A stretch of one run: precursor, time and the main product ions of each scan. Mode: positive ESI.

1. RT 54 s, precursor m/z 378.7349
strong (>30%): 129.102
medium (5-30%): 72.082 84.081 130.105 226.157 228.171 276.155 300.688 325.223
weak (<5%): 70.066 110.071 148.060 157.096 183.149 231.126 256.166 259.128 375.225

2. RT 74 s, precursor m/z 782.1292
strong (>30%): 144.080
medium (5-30%): 145.083 161.107 622.029

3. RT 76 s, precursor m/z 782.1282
strong (>30%): 144.081
medium (5-30%): 145.084 161.107 622.028
weak (<5%): 623.033

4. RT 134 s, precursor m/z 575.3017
strong (>30%): 228.134 244.092 357.176
medium (5-30%): 86.097 120.079 183.111 211.107 215.138 216.100 217.134 225.124 226.117 229.135 243.133 245.126 329.181 331.160 340.152 358.177 425.238 428.216 429.213

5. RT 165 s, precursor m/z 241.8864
strong (>30%): 110.071
medium (5-30%): 81.046 83.059 111.074 138.066 152.070 162.103 207.121 211.120 217.110 235.119

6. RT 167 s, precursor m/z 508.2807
strong (>30%): 86.097 243.134 269.091 307.195 307.697 336.174 382.173 414.245 465.213
medium (5-30%): 102.053 197.128 216.091 226.080 244.091 268.179 321.694 347.186 355.702 364.165 369.694 483.264 500.294

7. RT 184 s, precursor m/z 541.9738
strong (>30%): 110.071 231.123 245.112
medium (5-30%): 70.067 129.102 155.091 157.100 183.149 246.117 246.164 251.157 254.163 266.124 271.187 332.143 351.233 382.256 474.294 488.798 491.318 519.315 520.316

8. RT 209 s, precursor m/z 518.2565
strong (>30%): 187.107 411.209
medium (5-30%): 70.066 127.086 136.074 142.084 155.081 157.096 169.096 185.092 188.110 189.085 217.080 269.122 303.152 356.154 359.695 373.181 411.712 453.206 470.235 508.280

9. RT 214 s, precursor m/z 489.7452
strong (>30%): 187.106 382.699
medium (5-30%): 70.065 127.085 136.074 142.085 157.096 169.096 185.091 188.109 189.085 217.081 251.113 269.123 295.164 356.154 373.180 383.200 434.238 451.263 453.207 470.233

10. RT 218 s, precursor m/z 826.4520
strong (>30%): 826.452
weak (<5%): 155.080 245.126 254.150 302.147 336.200 360.190 382.256 393.221 410.249 411.251 417.213 450.244 467.269 556.284 666.366 694.361 711.389 729.398 730.402 809.425 810.424

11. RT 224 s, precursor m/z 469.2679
strong (>30%): 169.132 197.127 213.121 230.112
medium (5-30%): 70.065 116.069 119.081 195.075 199.105 202.116 212.101 214.124 280.164 296.193 298.173 331.159 397.240
weak (<5%): 72.081 171.111 198.129 231.114 297.198

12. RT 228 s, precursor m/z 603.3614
strong (>30%): 244.127
medium (5-30%): 129.101 130.048 147.075 226.153 227.100 245.130 311.169 325.220 438.305
weak (<5%): 70.065 101.070

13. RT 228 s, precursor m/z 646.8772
strong (>30%): 244.127
medium (5-30%): 147.075 173.127 201.122 226.153 227.101 245.130 438.305 634.424
weak (<5%): 70.065 129.101 130.049 216.096 325.221 635.426

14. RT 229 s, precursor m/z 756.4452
strong (>30%): 244.127 756.445
medium (5-30%): 129.101 147.075 226.116 245.129 314.169 334.174 337.184 354.212 408.257 418.245 436.253 437.255 450.267 521.342 524.315 549.336 550.333 720.434 721.437 745.457

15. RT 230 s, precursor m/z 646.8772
strong (>30%): 244.127
medium (5-30%): 147.075 173.126 201.121 226.153 227.101 245.130 438.303 634.424
weak (<5%): 70.065 129.101 130.048 216.096 325.221 398.201 635.427

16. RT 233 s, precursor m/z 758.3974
strong (>30%): 245.110 489.227
medium (5-30%): 169.094 171.146 199.141 217.130 246.113 270.177 316.161 367.229 392.176 486.300 490.230 514.295 560.263 561.266 758.397
weak (<5%): 288.166 296.156

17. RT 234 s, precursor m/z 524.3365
strong (>30%): 169.131 197.125
medium (5-30%): 70.065 116.068 170.134 185.162 198.128 211.141 213.156 215.136 310.208 312.187
weak (<5%): 86.096 186.165 214.159 311.210 313.189 409.275

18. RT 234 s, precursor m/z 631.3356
strong (>30%): 120.079 155.079 183.146 211.142 240.167 268.162 288.130 341.213 369.208 488.278 516.274 631.333
medium (5-30%): 127.084 221.124 231.109 240.094 256.125 383.223 403.190 489.282 498.262 517.275

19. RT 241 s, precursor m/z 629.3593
strong (>30%): 169.095 199.142 217.131 245.126 263.136 360.188 431.225
medium (5-30%): 116.069 120.079 141.100 171.147 218.134 246.129 270.178 296.157 316.162 361.191 367.230 432.228 486.302 514.298 629.359

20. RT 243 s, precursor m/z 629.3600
strong (>30%): 169.095 171.147 199.142 217.131 245.126 263.136 360.188
medium (5-30%): 116.069 120.079 141.101 218.134 246.129 270.179 288.168 296.158 316.163 361.192 367.231 431.225 432.228 514.298 629.360

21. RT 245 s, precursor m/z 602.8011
strong (>30%): 104.051 116.069 129.101 217.131 226.153 227.101 376.165
medium (5-30%): 70.065 120.079 136.074 169.132 181.095 197.125 201.104 227.156 229.100 245.126 261.121 326.168 371.205 389.214 417.220

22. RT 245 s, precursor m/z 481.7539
strong (>30%): 70.065 120.079 141.100 155.079 169.096 217.130 227.102 229.153 424.721 481.760
medium (5-30%): 86.094 112.089 116.068 127.084 175.117 199.105 305.157 324.175 421.246 425.220 439.191 444.232

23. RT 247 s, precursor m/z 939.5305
strong (>30%): 939.531
weak (<5%): 229.153 410.246 411.249 467.270 669.367 687.328 688.322 694.356 826.446 827.458 922.507

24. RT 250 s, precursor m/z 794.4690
strong (>30%): 340.158 453.240 538.328 566.323 567.326 679.405 794.468
medium (5-30%): 183.147 211.141 226.115 228.132 339.198 356.188 425.246 436.215 454.243 521.303 539.328 549.297 651.411 662.380 680.410

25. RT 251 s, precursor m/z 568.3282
strong (>30%): 169.131 197.126
medium (5-30%): 70.064 116.069 129.100 155.080 170.135 198.130 228.131 310.208 336.199 393.219 568.330
weak (<5%): 86.096 127.085 217.131 245.125 254.146 302.147 367.232 410.245 556.281

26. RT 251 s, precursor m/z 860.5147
strong (>30%): 549.333 745.452 860.514
medium (5-30%): 337.183 408.256 436.251 450.267 521.339 550.336 746.456
weak (<5%): 129.100 197.126 312.188 418.240 425.271 437.253 522.342 533.304 551.338 646.384 717.457 747.458

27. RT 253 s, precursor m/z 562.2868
strong (>30%): 120.079 263.135
medium (5-30%): 70.065 129.100 136.073 166.084 169.132 181.095 197.124 209.088 217.130 226.152 245.124 264.139 303.170 326.167 373.217 389.213 518.269 536.280 537.281
weak (<5%): 292.163

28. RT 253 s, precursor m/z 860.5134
strong (>30%): 549.332 745.451 860.513
medium (5-30%): 129.100 197.126 337.183 408.256 425.270 436.250 437.252 450.266 521.338 550.335 717.457 746.454
weak (<5%): 312.187 418.238 522.340 533.301 551.338 646.385 747.457

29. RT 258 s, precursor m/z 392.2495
strong (>30%): 120.079
medium (5-30%): 86.096 121.082 136.073 233.161 245.183 249.157
weak (<5%): 132.099 277.151

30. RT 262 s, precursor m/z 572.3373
strong (>30%): 169.131 200.136 229.151 376.219 473.270
medium (5-30%): 70.065 120.079 126.053 195.111 197.126 201.140 217.131 228.131 230.155 245.125 279.167 341.213 342.177 360.187 377.222 474.273 572.337

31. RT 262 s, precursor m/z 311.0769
strong (>30%): 108.042 156.010 156.074
medium (5-30%): 92.048 120.079 154.059 155.067 157.077 173.056 218.019 245.103 311.076
weak (<5%): 103.052 110.060 127.048 140.041 230.074

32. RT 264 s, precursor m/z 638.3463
strong (>30%): 263.135
medium (5-30%): 136.074 185.162 213.157 261.120 264.139 426.197 427.199
weak (<5%): 70.065 233.125

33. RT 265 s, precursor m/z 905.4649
strong (>30%): 245.110 489.228
medium (5-30%): 120.078 217.130 219.146 246.114 247.141 316.161 346.207 347.211 392.178 417.245 490.231 514.295 560.264 561.270 661.361 662.365 905.464
weak (<5%): 248.144 415.231 660.330

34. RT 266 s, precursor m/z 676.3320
strong (>30%): 263.135
medium (5-30%): 70.065 104.051 120.079 129.100 166.084 169.131 181.094 201.102 209.089 217.130 226.152 229.098 245.124 264.139 326.167 376.164 389.213 633.331 676.332
weak (<5%): 197.126 373.217

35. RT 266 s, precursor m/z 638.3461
strong (>30%): 263.135
medium (5-30%): 70.064 136.074 169.130 185.163 213.156 229.150 261.118 264.138 338.130 426.196
weak (<5%): 197.127 233.125 404.723 409.204 427.200 437.194

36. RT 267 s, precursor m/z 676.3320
strong (>30%): 263.135
medium (5-30%): 70.065 104.051 120.079 129.100 166.083 181.094 201.102 209.089 217.130 226.152 229.097 245.125 264.138 326.167 376.164 389.213 633.331 676.332
weak (<5%): 169.131 197.125 377.168

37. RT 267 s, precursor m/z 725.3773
strong (>30%): 201.120 263.135 300.188
medium (5-30%): 136.073 173.126 202.123 264.138 301.191 426.196 427.199 463.248
weak (<5%): 233.125 235.140 255.167 261.120 435.255

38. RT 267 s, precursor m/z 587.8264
strong (>30%): 245.110
medium (5-30%): 70.065 217.131 246.112 253.161 270.188 400.227 488.328 499.295 516.325
weak (<5%): 136.074 148.059 417.256

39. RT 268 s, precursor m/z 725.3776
strong (>30%): 201.120 263.135 300.188
medium (5-30%): 136.073 173.126 202.124 264.138 301.191 426.197 427.200 463.248
weak (<5%): 70.065 233.124 235.141 255.165 261.121 435.255

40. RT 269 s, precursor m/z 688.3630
strong (>30%): 169.131 197.126 229.152 338.130 409.203 437.197
medium (5-30%): 70.065 116.069 155.080 170.134 199.105 209.090 280.162 339.134 393.241 410.206 410.245 438.200 550.280 568.327 573.307 683.391

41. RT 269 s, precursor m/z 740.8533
strong (>30%): 263.135
medium (5-30%): 166.084 167.080 185.089 209.090 217.130 226.151 233.092 245.125 261.085 264.137 326.166 360.186 389.215 588.294 610.811 611.315 633.331 714.372 715.375
weak (<5%): 218.132 634.335

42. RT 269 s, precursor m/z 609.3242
strong (>30%): 230.110
medium (5-30%): 70.064 133.058 136.073 183.146 185.162 213.084 213.157 217.131 231.113 245.125 261.120 341.214 346.173 403.192 500.243 585.329
weak (<5%): 120.079 328.160 376.215 385.181 586.329

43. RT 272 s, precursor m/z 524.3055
strong (>30%): 136.073 249.155
medium (5-30%): 86.096 137.076 240.094 253.161 258.104 271.172 277.150 288.199 371.187 401.281 514.366
weak (<5%): 119.047 129.064 147.073 214.152 215.135 243.131 250.159 353.176

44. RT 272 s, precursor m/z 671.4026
strong (>30%): 473.269 474.272
medium (5-30%): 217.131 245.125 279.165 360.185 376.217 377.220
weak (<5%): 120.078 195.110 199.141 342.177 475.274

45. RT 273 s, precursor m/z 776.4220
strong (>30%): 217.130 219.146 245.124 247.140 346.207 360.186 431.222
medium (5-30%): 116.068 120.078 169.094 218.133 246.128 248.143 263.135 316.160 347.211 361.189 417.243 432.225 514.294 661.359 776.423

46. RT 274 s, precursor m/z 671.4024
strong (>30%): 473.269 474.272
medium (5-30%): 217.129 245.124 279.165 342.177 360.186 376.217 475.277
weak (<5%): 120.078 171.145 199.140 263.134 377.224

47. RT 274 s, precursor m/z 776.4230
strong (>30%): 217.130 219.146 245.124 247.140 346.207 360.186 431.223
medium (5-30%): 116.068 120.079 169.094 246.127 248.144 263.135 316.161 347.209 361.190 415.228 417.243 432.223 514.292 661.361 776.419

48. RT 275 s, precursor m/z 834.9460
strong (>30%): 136.073 181.094 229.151 292.125 421.166 624.867 834.946
medium (5-30%): 169.131 197.126 258.104 264.130 275.098 293.127 310.208 422.168 617.284 625.368 625.871 686.387 689.388 689.888 730.366

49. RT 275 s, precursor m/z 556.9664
strong (>30%): 136.073 181.094 229.151 292.125
medium (5-30%): 70.065 86.095 127.085 137.075 155.078 169.131 182.099 197.127 209.088 230.153 258.103 264.130 275.098 280.161 293.126 393.219 410.247 421.166

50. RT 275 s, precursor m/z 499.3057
strong (>30%): 173.126 226.114 229.150 340.157 453.240
medium (5-30%): 70.065 86.094 115.084 174.130 183.145 198.120 200.138 201.120 227.118 230.154 243.106 265.164 312.164 323.130 341.160 425.244 454.243

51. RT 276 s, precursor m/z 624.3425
strong (>30%): 622.019
medium (5-30%): 539.997
weak (<5%): 477.981 558.006

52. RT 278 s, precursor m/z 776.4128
strong (>30%): 245.110 583.315
medium (5-30%): 197.126 230.110 246.113 296.192 331.157 342.176 355.156 395.259 397.240 455.259 472.284 486.264 527.273 555.321 584.318 608.331 626.342 707.398 725.409 726.411

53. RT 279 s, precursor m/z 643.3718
strong (>30%): 127.084 155.080 183.146 211.141 245.110 342.234
medium (5-30%): 70.065 120.079 184.149 212.142 217.130 245.182 246.114 284.135 302.143 343.235 371.204 399.196 484.283 489.303 512.278 643.370

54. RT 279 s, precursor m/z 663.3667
strong (>30%): 245.109
medium (5-30%): 197.125 199.104 246.113 296.192 297.183 298.172 342.176 355.156 369.243 397.239 398.241 427.263 455.259 472.285 496.305 497.309 583.316 584.318 593.356 601.325
weak (<5%): 70.064

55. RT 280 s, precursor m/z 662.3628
strong (>30%): 245.110
medium (5-30%): 70.065 120.079 197.126 199.105 246.112 296.193 297.184 298.171 342.176 355.156 369.245 397.239 398.242 427.264 455.259 496.305 497.308 583.315 584.317 593.355
weak (<5%): 169.131

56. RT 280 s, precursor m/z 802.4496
strong (>30%): 197.125 230.110 296.192 331.157 471.322
medium (5-30%): 119.079 169.131 226.151 227.100 298.173 342.177 395.260 397.239 455.259 472.325 496.306 549.316 549.816 583.316 584.317 707.399 725.409

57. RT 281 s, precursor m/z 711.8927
strong (>30%): 116.069 197.126 226.115 227.100 230.110 296.193 331.156 342.177 455.258 583.315 626.342 698.377 699.380
medium (5-30%): 242.146 245.125 395.260 397.239 427.266 472.285 496.305 584.318 707.396

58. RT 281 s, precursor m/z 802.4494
strong (>30%): 197.126 226.151 230.110 296.193 331.156 471.322
medium (5-30%): 119.079 169.131 195.073 202.115 227.099 342.176 395.259 397.238 455.257 472.322 496.305 549.315 549.818 583.316 707.400 725.407

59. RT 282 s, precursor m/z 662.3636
strong (>30%): 116.068 169.130 197.125 226.115 227.100 242.147 245.112 296.193 342.176 361.211 395.257 397.240 409.202 455.259 507.286 508.269 525.295 583.313 584.316 606.355 624.363 625.364

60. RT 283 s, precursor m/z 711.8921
strong (>30%): 116.068 197.125 226.115 227.099 230.110 296.192 331.156 342.176 455.258 583.314 626.341 698.376 699.379
medium (5-30%): 169.130 245.124 298.172 395.260 397.239 427.264 472.285 584.317 707.397

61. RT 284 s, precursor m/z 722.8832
strong (>30%): 119.079 226.114 227.099 230.109 331.156 583.312 698.378
medium (5-30%): 116.069 169.131 195.074 197.124 202.114 231.112 242.146 296.192 342.176 395.260 455.257 584.320 699.380 707.400 720.359

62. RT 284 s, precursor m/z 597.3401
strong (>30%): 116.068 226.115 227.099 298.171 342.176 397.238 455.258 496.305
medium (5-30%): 86.095 101.069 120.078 197.125 199.104 245.124 296.192 297.182 369.244 398.241 427.263 497.308 583.314 593.355

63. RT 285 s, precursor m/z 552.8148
strong (>30%): 136.073 193.094 221.088
medium (5-30%): 86.095 137.076 194.097 197.126 214.151 215.135 240.094 242.146 243.130 253.162 258.104 271.172 288.198 334.171 371.187 401.280 514.363 515.367 529.337

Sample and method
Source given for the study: food metagenome
Acquired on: maXis
Preparation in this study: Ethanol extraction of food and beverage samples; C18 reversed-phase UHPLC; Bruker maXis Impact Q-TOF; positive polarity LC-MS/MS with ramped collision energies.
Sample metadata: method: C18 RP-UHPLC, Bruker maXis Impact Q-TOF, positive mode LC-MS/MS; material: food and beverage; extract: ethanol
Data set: Global Foodomics dataset 3500
Accession: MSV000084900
